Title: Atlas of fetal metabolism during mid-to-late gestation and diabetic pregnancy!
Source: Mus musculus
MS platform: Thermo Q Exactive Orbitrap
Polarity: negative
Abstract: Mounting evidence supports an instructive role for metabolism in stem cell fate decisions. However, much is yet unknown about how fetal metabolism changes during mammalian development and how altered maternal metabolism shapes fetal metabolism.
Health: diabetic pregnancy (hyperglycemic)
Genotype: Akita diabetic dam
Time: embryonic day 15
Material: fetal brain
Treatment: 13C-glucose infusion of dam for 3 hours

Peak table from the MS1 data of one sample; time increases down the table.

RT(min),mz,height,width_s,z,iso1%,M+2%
15.62,140.964,1.3e5,306,-,-,-
15.68,256.889,1.2e4,262,-,-,-
15.74,250.035,7.3e4,312,-,-,-
15.74,235.952,3.7e4,203,-,-,-
15.74,184.986,2.3e4,46,-,-,-
15.74,182.941,1.1e4,59,-,-,-
15.74,266.009,1.0e4,252,-,-,-
15.74,94.982,9.8e3,56,-,-,-
15.80,182.955,6.2e4,109,-,-,-
15.80,272.915,1.4e4,168,-,-,-
15.92,158.974,2.8e4,296,-,-,-
15.92,172.975,2.1e4,269,-,-,-
15.92,172.915,1.4e4,296,-,-,-
15.98,206.045,8.8e4,319,-,-,-
15.98,406.899,8.7e4,224,-,-,-
15.98,238.947,1.7e4,276,-,-,-
15.98,305.992,1.4e4,285,-,-,-
16.04,234.931,1.4e4,238,-,-,-
16.04,150.936,1.0e4,258,-,-,-
16.10,182.934,6.8e4,81,-,-,-
16.10,414.842,2.1e4,192,-,-,-
16.10,212.948,1.9e4,171,-,-,-
16.10,292.914,1.8e4,111,-,-,-
16.10,356.864,9.5e3,265,-,-,-
16.15,182.997,1.5e4,28,-,-,-
16.15,173.968,1.0e4,206,-,-,-
16.21,312.908,1.4e4,129,-,-,-
16.27,123.944,2.7e4,14,-,-,-
16.27,329.922,2.6e4,213,-,-,-
16.33,255.917,1.7e4,213,-,-,-
16.33,447.993,1.1e4,192,-,-,-
16.33,216.914,9.7e3,216,-,-,-
16.33,174.972,9.6e3,255,-,-,-
16.39,251.945,2.5e4,217,-,-,-
16.39,182.896,2.5e4,42,-,-,-
16.39,350.892,1.2e4,207,-,-,-
16.44,330.920,1.6e4,185,-,-,-
16.44,215.045,1.4e4,309,-,-,-
16.44,290.926,1.1e4,150,-,-,-
16.50,328.923,1.6e5,217,-,-,-
16.50,280.903,2.1e4,283,-,-,-
16.50,370.890,1.0e4,153,-,-,-
16.56,148.960,2.4e4,272,-,-,-
16.56,188.953,2.0e4,265,-,-,-
16.56,156.947,1.3e4,265,-,-,-
16.56,525.969,9.8e3,182,-,-,-
16.61,372.873,1.9e4,203,-,-,-
16.61,238.890,1.7e4,76,-,-,-
16.61,276.924,1.5e4,139,-,-,-
16.61,388.851,1.2e4,153,-,-,-
16.67,254.917,1.4e5,220,-,-,-
16.67,408.897,9.7e3,70,-,-,-
16.73,168.959,2.3e4,181,-,-,-
16.73,198.947,1.6e4,156,-,-,-
16.73,288.068,1.4e4,181,-,-,-
16.73,234.924,1.2e4,245,-,-,-
16.73,256.914,1.2e4,199,-,-,-
16.79,314.884,7.7e4,217,-,-,-
16.79,336.865,3.0e4,188,-,-,-
16.79,154.970,2.6e4,153,-,-,-
16.79,392.861,2.5e4,206,-,-,-
16.79,184.932,2.1e4,52,-,-,-
16.79,141.964,1.7e4,299,-,-,-
16.79,270.891,1.4e4,146,-,-,-
16.79,232.935,1.2e4,210,-,-,-
16.79,348.859,9.9e3,139,-,-,-
16.84,182.986,6.0e4,79,-,-,-
16.84,182.995,2.0e4,69,-,-,-
16.84,156.938,1.4e4,269,-,-,-
16.84,394.856,1.1e4,161,-,-,-
16.84,182.926,1.0e4,48,-,-,-
16.90,154.958,5.1e4,199,-,-,-
16.96,172.968,2.0e5,220,-,-,-
16.96,332.894,3.9e4,206,-,-,-
16.96,192.974,1.8e4,167,-,-,-
16.96,232.948,1.6e4,135,-,-,-
17.02,214.932,1.9e4,248,-,-,-
17.02,416.831,1.2e4,48,-,-,-
17.02,166.060,1.0e4,272,-,-,-
17.07,134.959,3.9e4,319,-,-,-
17.07,320.888,1.1e4,142,-,-,-
17.13,156.906,2.8e4,48,-,-,-
17.13,152.981,2.6e4,171,-,-,-
17.13,315.883,1.4e4,213,-,-,-
17.13,299.861,1.2e4,14,-,-,-
17.13,316.880,9.8e3,217,-,-,-
17.19,252.942,2.2e4,206,-,-,-
17.19,158.907,1.2e4,41,-,-,-
17.19,160.908,1.0e4,34,-,-,-
17.24,156.941,1.2e5,310,-,-,-
17.24,354.876,5.1e4,216,-,-,-
17.30,194.962,1.3e4,125,-,-,-
17.36,254.929,1.6e4,142,-,-,-
17.42,194.950,1.1e5,191,-,-,-
17.42,182.929,3.9e4,35,-,-,-
17.42,276.899,2.4e4,149,-,-,-
17.42,142.961,2.1e4,323,-,-,-
17.42,138.981,1.1e4,188,-,-,-
17.48,182.979,2.2e4,20,-,-,-
17.48,118.007,1.5e4,192,-,-,-
17.53,189.957,1.8e4,293,-,-,-
17.59,376.858,3.9e4,153,-,-,-
17.59,183.028,2.4e4,24,-,-,-
17.59,200.940,1.4e4,309,-,-,-
17.59,296.880,1.4e4,153,-,-,-
17.59,300.902,1.3e4,170,-,-,-
17.59,316.043,1.3e4,252,-,-,-
17.65,180.956,1.2e5,290,1,14,51
17.65,306.895,2.4e4,52,-,-,-
17.65,288.885,2.3e4,48,-,-,-
17.65,206.935,2.1e4,198,-,-,-
17.65,258.946,1.7e4,69,-,-,-
17.65,346.874,1.2e4,100,-,-,-
17.65,224.946,1.2e4,276,-,-,-
17.65,344.850,1.0e4,55,-,-,-
17.65,304.918,1.0e4,209,-,-,-
17.65,150.000,9.7e3,319,-,-,-
17.70,224.914,5.0e4,72,-,-,-
17.70,294.909,4.3e4,149,-,-,-
17.70,272.017,2.6e4,296,-,-,-
17.70,316.891,2.4e4,52,-,-,-
17.70,460.839,2.0e4,52,-,-,-
17.70,282.904,1.2e4,272,-,-,-
17.70,332.871,1.2e4,45,-,-,-
17.70,442.828,1.1e4,45,-,-,-
17.70,94.982,1.0e4,69,-,-,-
17.76,312.009,6.4e4,58,-,-,-
17.76,234.943,4.9e4,76,-,-,-
17.76,290.027,4.3e4,289,-,-,-
17.76,247.910,1.7e4,45,-,-,-
17.76,292.905,1.4e4,28,-,-,-
17.76,298.938,1.3e4,38,-,-,-
17.76,120.994,1.0e4,125,-,-,-
17.82,288.893,2.0e4,216,-,-,-
17.82,260.922,1.7e4,55,-,-,-
17.82,382.862,1.4e4,42,-,-,-
17.82,323.872,1.3e4,24,-,-,-
17.82,355.876,1.3e4,58,-,-,-
17.82,355.998,1.0e4,48,-,-,-
17.88,246.928,1.2e5,65,1,15,17
17.88,222.913,1.0e5,283,-,-,-
17.88,182.937,6.1e4,24,-,-,-
17.88,328.876,5.9e4,48,-,-,-
17.88,262.906,4.2e4,58,-,-,-
17.88,426.852,2.4e4,38,-,-,-
17.88,342.870,2.3e4,38,-,-,-
17.88,448.833,2.3e4,24,-,-,-
17.88,482.823,1.7e4,45,-,-,-
17.88,176.934,1.5e4,326,-,-,-
17.88,229.949,1.2e4,45,-,-,-
17.88,124.038,9.7e3,266,-,-,-
17.94,312.900,6.3e4,48,-,-,-
17.94,394.847,5.0e4,27,-,-,-
17.94,377.980,4.7e4,44,-,-,-
17.94,352.891,4.5e4,34,-,-,-
17.94,264.906,4.3e4,45,-,-,-
17.94,300.914,3.5e4,45,-,-,-
17.94,378.871,3.3e4,24,-,-,-
17.94,434.840,2.9e4,24,-,-,-
17.94,146.964,2.7e4,41,-,-,-
17.94,417.973,2.2e4,34,-,-,-
17.94,368.865,2.2e4,24,-,-,-
17.94,286.920,1.9e4,45,-,-,-
17.94,240.948,1.5e4,17,-,-,-
17.94,335.880,1.5e4,28,-,-,-
17.94,123.944,1.0e4,31,-,-,-
17.99,266.927,1.1e5,62,-,-,-
17.99,250.919,6.6e4,21,2,19,-
17.99,418.863,4.3e4,24,-,-,-
17.99,370.870,3.2e4,21,-,-,-
17.99,330.878,2.3e4,31,-,-,-
17.99,239.927,2.3e4,24,-,-,-
17.99,318.886,2.1e4,21,-,-,-
17.99,388.862,2.1e4,14,-,-,-
17.99,391.864,1.9e4,14,-,-,-
17.99,432.855,1.9e4,31,-,-,-
17.99,258.907,1.9e4,17,-,-,-
17.99,483.943,1.8e4,24,-,-,-
17.99,406.878,1.6e4,14,-,-,-
17.99,532.816,1.3e4,21,-,-,-
18.05,356.882,8.8e4,17,-,-,-
18.05,372.891,8.4e4,20,-,-,-
18.05,336.886,7.8e4,20,-,-,-
18.05,303.900,7.2e4,24,2,25,-
18.05,182.986,6.7e4,17,-,-,-
18.05,438.862,6.6e4,24,-,-,-
18.05,344.874,6.4e4,24,-,-,-
18.05,389.867,6.2e4,17,-,-,-
18.05,332.899,6.1e4,24,-,-,-
18.05,291.893,5.7e4,20,-,-,-
18.05,417.853,5.4e4,17,-,-,-
18.05,364.870,5.3e4,20,-,-,-
18.05,306.919,5.2e4,38,-,-,-
18.05,478.854,4.5e4,20,-,-,-
18.05,311.889,3.8e4,27,-,-,-
18.05,101.979,3.6e4,27,-,-,-
18.05,283.904,2.7e4,17,-,-,-
18.05,371.867,2.5e4,14,-,-,-
18.05,500.810,2.3e4,21,-,-,-
18.05,320.901,2.3e4,20,-,-,-
